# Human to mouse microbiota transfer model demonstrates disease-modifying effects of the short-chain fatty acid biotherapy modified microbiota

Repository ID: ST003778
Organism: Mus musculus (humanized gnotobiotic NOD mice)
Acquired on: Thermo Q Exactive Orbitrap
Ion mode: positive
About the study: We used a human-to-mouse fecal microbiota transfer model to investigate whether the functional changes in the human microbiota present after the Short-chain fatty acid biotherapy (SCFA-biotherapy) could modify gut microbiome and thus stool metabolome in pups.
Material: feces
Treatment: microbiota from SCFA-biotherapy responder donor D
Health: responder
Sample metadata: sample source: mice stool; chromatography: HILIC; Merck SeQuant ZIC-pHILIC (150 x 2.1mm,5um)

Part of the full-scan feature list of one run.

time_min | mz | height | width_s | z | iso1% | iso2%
13.20 | 321.1486 | 1.9e6 | 32 | - | - | -
13.20 | 301.1034 | 1.9e6 | 30 | - | - | -
13.20 | 244.1186 | 1.3e6 | 14 | - | - | -
13.20 | 296.1348 | 1.1e6 | 103 | - | - | -
13.22 | 201.0876 | 3.0e6 | 38 | - | - | -
13.22 | 415.1713 | 1.3e6 | 31 | - | - | -
13.23 | 188.0359 | 1.5e6 | 18 | - | - | -
13.23 | 413.0732 | 1.3e6 | 15 | - | - | -
13.23 | 313.1155 | 9.7e5 | 17 | - | - | -
13.23 | 243.1344 | 9.2e5 | 17 | - | - | -
13.25 | 239.1508 | 2.9e6 | 15 | - | - | -
13.25 | 180.0777 | 1.5e6 | 14 | - | - | -
13.25 | 410.1927 | 1.1e6 | 18 | - | - | -
13.25 | 423.2610 | 1.1e6 | 20 | - | - | -
13.25 | 280.2125 | 9.5e5 | 27 | - | - | -
13.26 | 287.1241 | 3.6e6 | 35 | - | - | -
13.26 | 362.1447 | 1.7e6 | 27 | - | - | -
13.26 | 197.0907 | 1.4e6 | 22 | - | - | -
13.26 | 259.1403 | 1.2e6 | 16 | - | - | -
13.26 | 279.1344 | 9.4e5 | 17 | - | - | -
13.28 | 190.1192 | 3.8e6 | 14 | - | - | -
13.28 | 286.1765 | 2.6e6 | 15 | - | - | -
13.28 | 339.1551 | 8.9e5 | 32 | - | - | -
13.28 | 217.0909 | 8.9e5 | 26 | - | - | -
13.29 | 267.1349 | 2.8e6 | 19 | - | - | -
13.29 | 256.0934 | 2.2e6 | 27 | - | - | -
13.31 | 290.1507 | 1.5e6 | 15 | - | - | -
13.31 | 316.1586 | 8.9e5 | 13 | - | - | -
13.34 | 310.1144 | 2.3e6 | 22 | - | - | -
13.34 | 253.1552 | 1.8e6 | 23 | - | - | -
13.34 | 329.1473 | 1.4e6 | 22 | - | - | -
13.34 | 222.1342 | 1.3e6 | 16 | - | - | -
13.35 | 332.0959 | 1.2e6 | 18 | - | - | -
13.37 | 203.1396 | 2.1e6 | 18 | - | - | -
13.37 | 246.1343 | 1.4e6 | 17 | - | - | -
13.37 | 355.1860 | 1.3e6 | 21 | - | - | -
13.39 | 292.1524 | 1.4e6 | 28 | - | - | -
13.39 | 351.1278 | 1.2e6 | 38 | - | - | -
13.39 | 246.1816 | 1.1e6 | 17 | - | - | -
13.39 | 374.2385 | 1.0e6 | 32 | - | - | -
13.39 | 217.1553 | 1.0e6 | 25 | - | - | -
13.39 | 301.1763 | 9.8e5 | 17 | - | - | -
13.40 | 245.0640 | 1.7e6 | 36 | - | - | -
13.40 | 442.1436 | 1.3e6 | 28 | - | - | -
13.40 | 281.1118 | 1.3e6 | 36 | - | - | -
13.40 | 186.0879 | 1.0e6 | 18 | - | - | -
13.40 | 352.1871 | 9.3e5 | 13 | - | - | -
13.40 | 368.0612 | 9.0e5 | 23 | - | - | -
13.42 | 194.1030 | 4.4e6 | 27 | - | - | -
13.42 | 314.1470 | 1.5e6 | 16 | - | - | -
13.42 | 401.1679 | 1.4e6 | 34 | - | - | -
13.42 | 174.0879 | 1.3e6 | 20 | - | - | -
13.43 | 401.2051 | 1.6e6 | 21 | - | - | -
13.43 | 262.0694 | 1.1e6 | 15 | - | - | -
13.43 | 379.1481 | 9.0e5 | 17 | - | - | -
13.45 | 319.1508 | 3.0e6 | 22 | - | - | -
13.45 | 399.2608 | 2.6e6 | 13 | 1 | 21 | -
13.45 | 294.1451 | 2.0e6 | 16 | - | - | -
13.46 | 366.0643 | 1.4e6 | 23 | - | - | -
13.46 | 211.6060 | 1.4e6 | 14 | - | - | -
13.48 | 314.1715 | 1.5e6 | 11 | - | - | -
13.49 | 180.0871 | 2.7e6 | 34 | - | - | -
13.49 | 347.1573 | 1.1e6 | 16 | - | - | -
13.49 | 354.2026 | 1.1e6 | 16 | - | - | -
13.49 | 274.1403 | 1.0e6 | 29 | - | - | -
13.49 | 268.1039 | 9.1e5 | 28 | - | - | -
13.51 | 222.0978 | 3.6e6 | 47 | - | - | -
13.51 | 158.0928 | 1.3e6 | 15 | - | - | -
13.51 | 305.1708 | 1.1e6 | 17 | - | - | -
13.51 | 326.1318 | 9.5e5 | 15 | - | - | -
13.51 | 325.1018 | 9.5e5 | 32 | - | - | -
13.52 | 441.2362 | 1.9e6 | 17 | - | - | -
13.52 | 436.2411 | 1.5e6 | 21 | - | - | -
13.52 | 399.1382 | 9.8e5 | 23 | - | - | -
13.54 | 361.1732 | 2.7e6 | 21 | - | - | -
13.54 | 402.1508 | 2.3e6 | 29 | - | - | -
13.54 | 363.1887 | 2.3e6 | 16 | - | - | -
13.54 | 240.0979 | 2.1e6 | 29 | - | - | -
13.54 | 143.0819 | 1.3e6 | 16 | - | - | -
13.54 | 187.0720 | 1.3e6 | 45 | - | - | -
13.54 | 300.1072 | 9.0e5 | 57 | - | - | -
13.54 | 296.0858 | 9.0e5 | 17 | - | - | -
13.55 | 296.1609 | 3.9e6 | 14 | 1 | 19 | -
13.55 | 407.1665 | 3.2e6 | 25 | 1 | 18 | -
13.55 | 272.1610 | 2.3e6 | 15 | - | - | -
13.55 | 243.1456 | 2.3e6 | 22 | - | - | -
13.55 | 357.1656 | 1.4e6 | 17 | - | - | -
13.55 | 211.0585 | 1.1e6 | 42 | - | - | -
13.55 | 308.1208 | 1.1e6 | 14 | - | - | -
13.55 | 219.1346 | 9.8e5 | 16 | - | - | -
13.55 | 360.1660 | 8.8e5 | 32 | - | - | -
13.57 | 325.1760 | 2.8e6 | 17 | - | - | -
13.57 | 365.1527 | 1.6e6 | 18 | - | - | -
13.57 | 353.1465 | 1.2e6 | 26 | - | - | -
13.57 | 358.1619 | 1.1e6 | 16 | - | - | -
13.57 | 324.1893 | 1.1e6 | 31 | - | - | -
13.57 | 280.1041 | 9.1e5 | 28 | - | - | -
13.58 | 275.1606 | 2.8e6 | 23 | - | - | -
13.58 | 304.1222 | 1.1e6 | 28 | - | - | -
13.60 | 377.1550 | 1.4e6 | 18 | - | - | -
13.62 | 397.2450 | 1.6e6 | 22 | - | - | -
13.62 | 315.1144 | 1.5e6 | 29 | - | - | -
13.62 | 145.1087 | 1.4e6 | 61 | - | - | -
13.62 | 217.0691 | 1.3e6 | 19 | - | - | -
13.62 | 346.1976 | 1.2e6 | 17 | - | - | -
13.63 | 271.1289 | 2.3e6 | 22 | - | - | -
13.63 | 252.0976 | 1.1e6 | 28 | - | - | -
13.65 | 162.6000 | 9.1e5 | 14 | - | - | -
13.66 | 164.0923 | 4.8e6 | 22 | 1 | 9 | -
13.66 | 118.0865 | 3.1e6 | 16 | - | - | -
13.68 | 266.1240 | 4.7e6 | 27 | - | - | -
13.68 | 396.1887 | 1.2e6 | 17 | - | - | -
13.68 | 226.1079 | 9.9e5 | 14 | - | - | -
13.68 | 335.1613 | 9.0e5 | 13 | - | - | -
13.69 | 184.0723 | 1.9e6 | 28 | - | - | -
13.69 | 326.1717 | 1.5e6 | 16 | - | - | -
13.69 | 360.0707 | 1.3e6 | 23 | - | - | -
13.69 | 212.0415 | 1.3e6 | 18 | - | - | -
13.69 | 350.1720 | 1.0e6 | 25 | - | - | -
13.69 | 307.0993 | 9.5e5 | 29 | - | - | -
13.72 | 95.0602 | 1.8e6 | 18 | - | - | -
13.72 | 122.0238 | 1.6e6 | 41 | - | - | -
13.72 | 332.1328 | 1.2e6 | 36 | - | - | -
13.72 | 276.1569 | 1.1e6 | 12 | - | - | -
13.72 | 458.1886 | 1.0e6 | 23 | - | - | -
13.74 | 274.1041 | 4.4e6 | 52 | - | - | -
13.74 | 248.1246 | 2.7e6 | 17 | - | - | -
13.74 | 277.1039 | 1.3e6 | 49 | - | - | -
13.74 | 294.1819 | 1.2e6 | 12 | - | - | -
13.74 | 341.1836 | 1.1e6 | 25 | - | - | -
13.75 | 132.0659 | 4.8e6 | 15 | - | - | -
13.75 | 135.0556 | 2.2e6 | 31 | - | - | -
13.75 | 348.0710 | 1.9e6 | 14 | - | - | -
13.75 | 398.2027 | 1.2e6 | 16 | - | - | -
13.75 | 344.1553 | 9.6e5 | 25 | - | - | -
13.77 | 150.0765 | 2.2e6 | 18 | - | - | -
13.77 | 169.0742 | 2.0e6 | 18 | - | - | -
13.77 | 168.0537 | 1.7e6 | 6 | - | - | -
13.77 | 112.0395 | 1.6e6 | 29 | - | - | -
13.77 | 288.1215 | 1.5e6 | 25 | - | - | -
13.77 | 168.1017 | 1.5e6 | 15 | - | - | -
13.77 | 145.0976 | 1.0e6 | 16 | - | - | -
13.77 | 375.1771 | 8.8e5 | 21 | - | - | -
13.78 | 187.1083 | 2.0e6 | 19 | - | - | -
13.78 | 168.0622 | 1.3e6 | 14 | - | - | -
13.78 | 147.0227 | 1.0e6 | 19 | - | - | -
13.78 | 418.2012 | 1.0e6 | 25 | - | - | -
13.78 | 383.2293 | 9.1e5 | 14 | - | - | -
13.78 | 370.1726 | 9.0e5 | 23 | - | - | -
13.78 | 412.1820 | 8.9e5 | 12 | - | - | -
13.80 | 324.1299 | 1.7e6 | 29 | - | - | -
13.81 | 121.0687 | 1.0e6 | 11 | - | - | -
13.83 | 314.1363 | 1.2e6 | 20 | - | - | -
13.83 | 227.1023 | 9.7e5 | 33 | - | - | -
13.84 | 476.2361 | 1.1e6 | 20 | - | - | -
13.84 | 188.0673 | 9.5e5 | 25 | - | - | -
13.84 | 260.0769 | 8.9e5 | 31 | - | - | -
13.86 | 132.1022 | 2.0e6 | 12 | - | - | -
13.88 | 178.1079 | 1.1e6 | 15 | - | - | -
13.88 | 308.1542 | 8.9e5 | 12 | - | - | -
13.89 | 148.0972 | 3.1e6 | 19 | - | - | -
13.89 | 173.0926 | 1.8e6 | 16 | - | - | -
13.89 | 283.1646 | 1.8e6 | 29 | - | - | -
13.91 | 226.1190 | 1.2e6 | 14 | - | - | -
13.92 | 230.1139 | 4.7e6 | 17 | - | - | -
13.92 | 316.1506 | 4.6e6 | 18 | - | - | -
13.92 | 313.1761 | 3.0e6 | 17 | 1 | 23 | -
13.92 | 294.1062 | 2.6e6 | 14 | - | - | -
13.92 | 227.1396 | 1.6e6 | 17 | - | - | -
13.92 | 387.1890 | 1.4e6 | 42 | - | - | -
13.92 | 309.1816 | 1.3e6 | 14 | - | - | -
13.92 | 229.0822 | 1.2e6 | 18 | - | - | -
13.92 | 351.2284 | 1.1e6 | 28 | - | - | -
13.92 | 191.1034 | 1.0e6 | 12 | - | - | -
13.94 | 322.1766 | 4.4e6 | 17 | - | - | -
13.94 | 306.1188 | 2.5e6 | 29 | 1 | 17 | -
13.94 | 286.1764 | 2.3e6 | 17 | - | - | -
13.94 | 312.1556 | 1.2e6 | 21 | - | - | -
13.94 | 220.1299 | 1.2e6 | 16 | - | - | -
13.95 | 373.1730 | 3.2e6 | 37 | - | - | -
13.95 | 208.6113 | 2.5e6 | 25 | - | - | -
13.95 | 257.1251 | 1.4e6 | 14 | - | - | -
13.95 | 205.0689 | 1.1e6 | 18 | - | - | -
13.97 | 274.1881 | 1.7e6 | 17 | - | - | -
13.98 | 90.0551 | 1.6e6 | 16 | - | - | -
13.98 | 300.1921 | 1.5e6 | 22 | - | - | -
14.00 | 162.1130 | 1.5e6 | 15 | - | - | -
14.00 | 226.0827 | 1.5e6 | 19 | - | - | -
14.00 | 217.6166 | 1.4e6 | 27 | - | - | -
14.00 | 246.1816 | 1.2e6 | 16 | - | - | -
14.01 | 258.1333 | 2.0e6 | 22 | - | - | -
14.03 | 393.1508 | 1.9e6 | 20 | - | - | -
14.04 | 204.0985 | 2.1e6 | 26 | - | - | -
14.04 | 250.1292 | 2.0e6 | 30 | - | - | -
14.04 | 434.2255 | 1.8e6 | 26 | - | - | -
14.04 | 390.2011 | 1.2e6 | 19 | - | - | -
14.04 | 254.0647 | 9.5e5 | 48 | - | - | -
14.04 | 284.1607 | 9.3e5 | 17 | - | - | -
14.06 | 192.0661 | 4.5e6 | 29 | - | - | -
14.06 | 238.0717 | 4.0e6 | 28 | 1 | 15 | -
14.06 | 271.1415 | 1.0e6 | 16 | - | - | -
14.06 | 286.1489 | 9.3e5 | 10 | - | - | -
14.07 | 280.0923 | 4.9e6 | 13 | 1 | 11 | -
14.07 | 246.1089 | 3.2e6 | 21 | - | - | -
14.07 | 261.1448 | 1.9e6 | 24 | - | - | -
14.07 | 215.0533 | 1.8e6 | 27 | - | - | -
14.09 | 292.1665 | 9.8e5 | 7 | - | - | -
14.10 | 178.0716 | 1.5e6 | 29 | - | - | -
14.10 | 369.1885 | 1.3e6 | 21 | - | - | -
14.12 | 234.0977 | 2.9e6 | 38 | - | - | -
14.12 | 278.0640 | 2.6e6 | 28 | - | - | -
14.12 | 245.0752 | 1.1e6 | 17 | - | - | -
14.12 | 347.1816 | 1.0e6 | 17 | - | - | -
14.14 | 276.1925 | 3.5e6 | 16 | - | - | -
14.14 | 233.0638 | 1.5e6 | 19 | - | - | -
14.14 | 329.2552 | 1.5e6 | 21 | - | - | -
14.14 | 474.1743 | 1.1e6 | 19 | - | - | -
14.14 | 382.1974 | 1.1e6 | 39 | - | - | -
14.14 | 127.1232 | 9.9e5 | 22 | - | - | -
14.14 | 227.0645 | 9.4e5 | 16 | - | - | -
14.17 | 209.0927 | 4.0e6 | 15 | - | - | -
14.17 | 298.1495 | 1.9e6 | 16 | - | - | -
14.17 | 294.1668 | 1.7e6 | 16 | - | - | -
14.17 | 198.0880 | 1.1e6 | 15 | - | - | -
14.17 | 353.1712 | 1.0e6 | 17 | - | - | -
14.17 | 208.0820 | 8.8e5 | 54 | - | - | -
14.18 | 223.0926 | 1.4e6 | 16 | - | - | -
14.20 | 130.0978 | 3.0e6 | 74 | - | - | -
14.20 | 210.0977 | 2.1e6 | 28 | - | - | -
14.20 | 313.1379 | 1.8e6 | 16 | - | - | -
14.21 | 233.1138 | 1.6e6 | 20 | - | - | -
14.21 | 406.2190 | 1.3e6 | 26 | - | - | -
14.23 | 290.1358 | 2.7e6 | 19 | - | - | -
14.23 | 341.1701 | 2.1e6 | 26 | - | - | -
14.23 | 321.1297 | 1.7e6 | 22 | - | - | -
14.24 | 232.0822 | 2.7e6 | 69 | - | - | -
14.24 | 263.1242 | 1.9e6 | 29 | - | - | -
14.24 | 219.1344 | 1.6e6 | 22 | - | - | -
14.24 | 343.1495 | 1.4e6 | 25 | - | - | -
14.26 | 174.0879 | 3.3e6 | 20 | - | - | -
14.26 | 180.0872 | 3.0e6 | 80 | - | - | -
14.26 | 254.1505 | 1.2e6 | 16 | - | - | -
14.26 | 241.1186 | 1.2e6 | 21 | - | - | -
14.26 | 423.2243 | 1.1e6 | 18 | - | - | -
14.27 | 240.1086 | 1.3e6 | 28 | - | - | -
14.27 | 394.2100 | 1.3e6 | 16 | - | - | -
14.29 | 190.1192 | 2.0e6 | 14 | - | - | -
14.29 | 426.1996 | 1.7e6 | 19 | - | - | -
14.29 | 154.0979 | 1.6e6 | 22 | - | - | -
14.29 | 148.0847 | 8.9e5 | 12 | - | - | -
14.29 | 295.1141 | 8.7e5 | 20 | - | - | -
14.30 | 88.0394 | 3.1e6 | 19 | - | - | -
14.30 | 273.1085 | 2.2e6 | 30 | - | - | -
14.30 | 148.0731 | 1.4e6 | 20 | - | - | -
14.30 | 370.1725 | 1.0e6 | 25 | - | - | -
14.32 | 311.1604 | 3.3e6 | 15 | 1 | 21 | -
14.32 | 386.1923 | 2.8e6 | 16 | - | - | -
14.32 | 278.1508 | 1.8e6 | 16 | - | - | -
14.32 | 285.1578 | 1.3e6 | 23 | - | - | -
14.33 | 202.0715 | 1.5e6 | 93 | - | - | -
14.33 | 198.0440 | 1.4e6 | 23 | - | - | -
14.33 | 148.0393 | 1.4e6 | 16 | - | - | -
14.33 | 401.1678 | 9.3e5 | 11 | - | - | -
14.33 | 354.1665 | 8.7e5 | 28 | - | - | -
14.35 | 308.1540 | 2.4e6 | 14 | - | - | -
14.35 | 302.1708 | 2.0e6 | 21 | - | - | -
14.35 | 430.1824 | 1.0e6 | 8 | - | - | -
14.36 | 220.0821 | 2.3e6 | 52 | - | - | -
14.38 | 332.1615 | 2.9e6 | 13 | - | - | -
14.38 | 148.0813 | 1.6e6 | 8 | - | - | -
14.38 | 173.0644 | 9.2e5 | 16 | - | - | -
14.39 | 352.1872 | 2.3e6 | 16 | - | - | -
14.39 | 148.0710 | 1.2e6 | 16 | - | - | -
14.39 | 270.1541 | 1.2e6 | 17 | - | - | -
14.39 | 287.1722 | 1.1e6 | 11 | - | - | -
14.39 | 255.0979 | 1.1e6 | 24 | - | - | -
14.41 | 365.1824 | 2.7e6 | 16 | - | - | -
14.41 | 204.1348 | 1.4e6 | 13 | - | - | -
14.41 | 371.1812 | 1.2e6 | 35 | - | - | -
14.41 | 259.0816 | 9.9e5 | 34 | - | - | -
14.42 | 256.0935 | 2.8e6 | 19 | - | - | -
14.42 | 398.2042 | 2.3e6 | 19 | - | - | -
14.42 | 279.1558 | 2.1e6 | 17 | - | - | -
14.42 | 325.1763 | 1.4e6 | 23 | - | - | -
14.42 | 466.2302 | 1.2e6 | 18 | - | - | -
14.42 | 327.1550 | 1.1e6 | 34 | - | - | -
14.42 | 121.0691 | 9.9e5 | 17 | - | - | -
14.44 | 359.1570 | 1.3e6 | 39 | - | - | -
14.44 | 442.2191 | 1.0e6 | 22 | - | - | -
14.44 | 408.1142 | 8.9e5 | 19 | - | - | -
14.44 | 337.1240 | 8.8e5 | 17 | - | - | -
14.46 | 174.1606 | 1.8e6 | 25 | - | - | -
14.46 | 313.1152 | 1.8e6 | 16 | - | - | -
14.46 | 222.1343 | 1.6e6 | 17 | - | - | -
14.46 | 133.0692 | 1.0e6 | 15 | - | - | -
14.46 | 391.1828 | 1.0e6 | 30 | - | - | -
14.46 | 329.1335 | 9.0e5 | 22 | - | - | -
14.47 | 208.0723 | 2.8e6 | 33 | - | - | -
14.47 | 236.1862 | 2.5e6 | 23 | 1 | 20 | -
14.47 | 329.1710 | 2.4e6 | 23 | - | - | -
14.47 | 235.0927 | 1.5e6 | 15 | - | - | -
14.47 | 254.1236 | 9.1e5 | 27 | - | - | -
14.49 | 356.1816 | 4.8e6 | 17 | 1 | 19 | -
14.49 | 324.1556 | 1.6e6 | 13 | - | - | -
14.50 | 110.0714 | 2.3e6 | 16 | - | - | -
14.50 | 384.2132 | 2.2e6 | 25 | 1 | 26 | -
14.50 | 308.1545 | 1.5e6 | 9 | - | - | -
14.50 | 300.1314 | 1.4e6 | 20 | - | - | -
14.52 | 249.1451 | 1.9e6 | 16 | - | - | -
14.52 | 251.1121 | 1.2e6 | 14 | - | - | -
14.52 | 345.1789 | 1.1e6 | 24 | - | - | -
14.52 | 266.0964 | 1.1e6 | 20 | - | - | -
14.52 | 337.2129 | 1.1e6 | 16 | - | - | -
14.52 | 144.0659 | 1.1e6 | 26 | - | - | -
14.53 | 161.0924 | 1.7e6 | 15 | - | - | -
14.53 | 244.0805 | 1.1e6 | 25 | - | - | -
14.53 | 244.0934 | 1.1e6 | 27 | - | - | -
14.55 | 90.0550 | 3.1e6 | 5 | - | - | -
14.55 | 355.1861 | 1.4e6 | 19 | - | - | -
14.55 | 339.1554 | 9.3e5 | 19 | - | - | -
14.56 | 165.0885 | 3.4e6 | 17 | - | - | -
14.56 | 228.0984 | 1.4e6 | 19 | - | - | -
14.56 | 421.1454 | 1.2e6 | 22 | - | - | -
14.58 | 280.1035 | 1.3e6 | 25 | - | - | -
14.59 | 253.1190 | 3.9e6 | 15 | - | - | -
14.59 | 286.1766 | 2.7e6 | 14 | 1 | 15 | -
14.59 | 383.1170 | 1.3e6 | 21 | - | - | -
14.59 | 296.0999 | 1.3e6 | 17 | - | - | -
14.59 | 312.1557 | 9.9e5 | 16 | - | - | -
14.61 | 97.9915 | 2.0e6 | 80 | - | - | -
14.61 | 178.1080 | 2.0e6 | 16 | - | - | -
14.61 | 220.1186 | 1.9e6 | 34 | - | - | -
14.61 | 218.1139 | 1.6e6 | 34 | - | - | -
14.61 | 293.1712 | 1.3e6 | 16 | - | - | -
14.61 | 272.0765 | 1.0e6 | 16 | - | - | -
14.62 | 343.1988 | 1.3e6 | 16 | - | - | -
14.62 | 272.1127 | 1.3e6 | 28 | - | - | -
14.62 | 453.2083 | 1.2e6 | 31 | - | - | -
14.62 | 250.0927 | 9.8e5 | 77 | - | - | -
14.65 | 427.1826 | 1.7e6 | 18 | - | - | -
14.65 | 398.1940 | 8.9e5 | 16 | - | - | -
14.67 | 134.0815 | 4.8e6 | 29 | - | - | -
14.67 | 385.1245 | 1.2e6 | 22 | - | - | -
14.68 | 203.1033 | 3.7e6 | 16 | 1 | 13 | -
14.68 | 318.1496 | 1.6e6 | 16 | - | - | -
14.70 | 396.1888 | 1.7e6 | 17 | - | - | -
14.70 | 434.2253 | 1.5e6 | 21 | - | - | -
14.70 | 211.1082 | 1.0e6 | 24 | - | - | -
14.70 | 412.1829 | 9.9e5 | 18 | - | - | -
14.70 | 400.2104 | 9.3e5 | 21 | - | - | -
14.71 | 257.1137 | 1.3e6 | 13 | - | - | -
14.71 | 194.1030 | 9.6e5 | 25 | - | - | -
14.73 | 206.0665 | 9.8e5 | 27 | - | - | -
14.74 | 241.1299 | 1.4e6 | 20 | - | - | -
14.74 | 529.2629 | 8.9e5 | 18 | - | - | -
14.76 | 364.1878 | 8.8e5 | 36 | - | - | -
14.78 | 148.0834 | 1.5e6 | 14 | - | - | -
14.79 | 298.1767 | 3.4e6 | 34 | 1 | 17 | -
14.79 | 148.0731 | 1.7e6 | 10 | - | - | -
14.79 | 254.1504 | 1.2e6 | 13 | - | - | -
14.79 | 319.1498 | 1.1e6 | 32 | - | - | -
14.81 | 315.1547 | 2.4e6 | 16 | - | - | -
14.81 | 282.1569 | 2.1e6 | 15 | - | - | -
14.81 | 314.1351 | 1.7e6 | 14 | - | - | -
14.81 | 313.1763 | 1.1e6 | 20 | - | - | -
14.81 | 267.0982 | 9.6e5 | 33 | - | - | -
14.82 | 256.0819 | 3.4e6 | 59 | - | - | -
14.82 | 306.1184 | 2.4e6 | 30 | - | - | -
14.82 | 270.1193 | 1.2e6 | 11 | - | - | -
14.82 | 303.0684 | 1.1e6 | 20 | - | - | -
14.84 | 148.0511 | 2.2e6 | 9 | - | - | -
14.84 | 148.0724 | 1.9e6 | 8 | - | - | -
14.84 | 447.1725 | 9.8e5 | 37 | - | - | -
14.84 | 400.2171 | 9.1e5 | 11 | - | - | -
14.85 | 287.1362 | 2.9e6 | 18 | 1 | 20 | -
14.85 | 351.1764 | 2.7e6 | 33 | - | - | -
14.85 | 148.0414 | 2.3e6 | 8 | - | - | -
14.85 | 367.2227 | 1.8e6 | 16 | - | - | -
14.85 | 149.0582 | 1.1e6 | 19 | - | - | -
14.85 | 332.1293 | 1.1e6 | 18 | - | - | -
14.85 | 148.0447 | 9.5e5 | 10 | - | - | -
14.87 | 154.0746 | 4.6e6 | 17 | - | - | -
14.87 | 247.0930 | 2.7e6 | 16 | - | - | -
14.87 | 280.1397 | 2.3e6 | 30 | - | - | -
14.87 | 112.0507 | 1.3e6 | 11 | - | - | -
14.87 | 228.1430 | 1.3e6 | 24 | - | - | -
14.87 | 227.0345 | 1.2e6 | 13 | - | - | -
14.87 | 192.0248 | 1.2e6 | 16 | - | - | -
14.88 | 259.1406 | 2.9e6 | 16 | - | - | -
14.88 | 170.0429 | 2.5e6 | 18 | - | - | -
14.88 | 395.2308 | 1.4e6 | 12 | - | - | -
14.88 | 336.1560 | 8.8e5 | 24 | - | - | -
14.90 | 308.0645 | 2.4e6 | 16 | - | - | -
14.90 | 289.1517 | 1.0e6 | 22 | - | - | -
14.90 | 403.1826 | 9.0e5 | 24 | - | - | -
14.91 | 337.1606 | 1.9e6 | 14 | - | - | -
14.91 | 324.1555 | 1.7e6 | 13 | - | - | -
14.93 | 132.1022 | 1.6e6 | 13 | - | - | -
14.93 | 349.1327 | 1.3e6 | 20 | - | - | -
14.94 | 226.0826 | 2.9e6 | 26 | - | - | -
